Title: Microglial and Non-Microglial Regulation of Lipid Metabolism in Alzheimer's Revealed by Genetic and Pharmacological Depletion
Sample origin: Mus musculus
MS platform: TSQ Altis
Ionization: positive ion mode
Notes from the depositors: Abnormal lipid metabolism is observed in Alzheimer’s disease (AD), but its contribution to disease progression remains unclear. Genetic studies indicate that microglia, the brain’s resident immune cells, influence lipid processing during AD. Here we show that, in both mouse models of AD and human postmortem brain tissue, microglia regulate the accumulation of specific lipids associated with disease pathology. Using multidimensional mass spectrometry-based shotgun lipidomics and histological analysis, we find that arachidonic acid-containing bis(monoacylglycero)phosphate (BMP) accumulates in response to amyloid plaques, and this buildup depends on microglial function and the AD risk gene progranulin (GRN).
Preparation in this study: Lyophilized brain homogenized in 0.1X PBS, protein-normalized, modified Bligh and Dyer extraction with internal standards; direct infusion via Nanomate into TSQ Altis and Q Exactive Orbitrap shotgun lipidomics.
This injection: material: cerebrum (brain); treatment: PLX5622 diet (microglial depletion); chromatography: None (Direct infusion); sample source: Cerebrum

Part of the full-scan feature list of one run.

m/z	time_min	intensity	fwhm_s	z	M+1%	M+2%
584.4	0.07	5.1e5	10	-	-	-
583.5	0.07	2.5e5	10	-	-	-
741.9	0.07	6.3e4	8	-	-	-
751.7	0.07	5.3e4	8	-	-	-
778.0	0.09	3.0e4	4	-	-	-
631.1	0.10	1.5e5	5	-	-	-
802.0	0.10	1.9e4	4	-	-	-
716.6	0.11	5.5e4	7	-	-	-
641.5	0.12	8.7e4	6	-	-	-
725.6	0.12	3.0e4	6	-	-	-
504.1	0.14	3.6e5	4	-	-	-
511.8	0.14	1.4e5	11	-	-	-
546.6	0.14	6.8e4	7	-	-	-
632.3	0.14	6.4e4	13	-	-	-
585.7	0.15	3.7e5	7	-	-	-
542.0	0.16	2.5e5	7	-	-	-
560.4	0.16	1.3e5	5	-	-	-
692.0	0.16	6.1e4	5	-	-	-
794.6	0.16	3.2e4	7	-	-	-
485.8	0.17	2.3e5	4	-	-	-
565.6	0.17	6.8e4	3	-	-	-
772.6	0.17	3.5e4	7	-	-	-
798.7	0.17	2.5e4	7	-	-	-
614.7	0.19	3.3e5	12	-	-	-
563.5	0.19	2.5e5	6	-	-	-
503.6	0.19	1.4e5	13	-	-	-
749.6	0.19	5.9e4	8	-	-	-
821.2	0.20	6.6e4	4	-	-	-
846.6	0.20	4.7e4	5	-	-	-
647.7	0.21	9.1e4	5	-	-	-
642.7	0.21	6.3e4	8	-	-	-
686.1	0.21	4.9e4	4	-	-	-
533.5	0.23	5.3e5	8	-	-	-
642.1	0.23	1.5e5	2	-	-	-
625.7	0.23	1.5e5	6	-	-	-
656.5	0.23	1.2e5	10	-	-	-
484.4	0.23	9.2e4	4	-	-	-
756.8	0.23	3.6e4	7	-	-	-
768.7	0.23	3.5e4	6	-	-	-
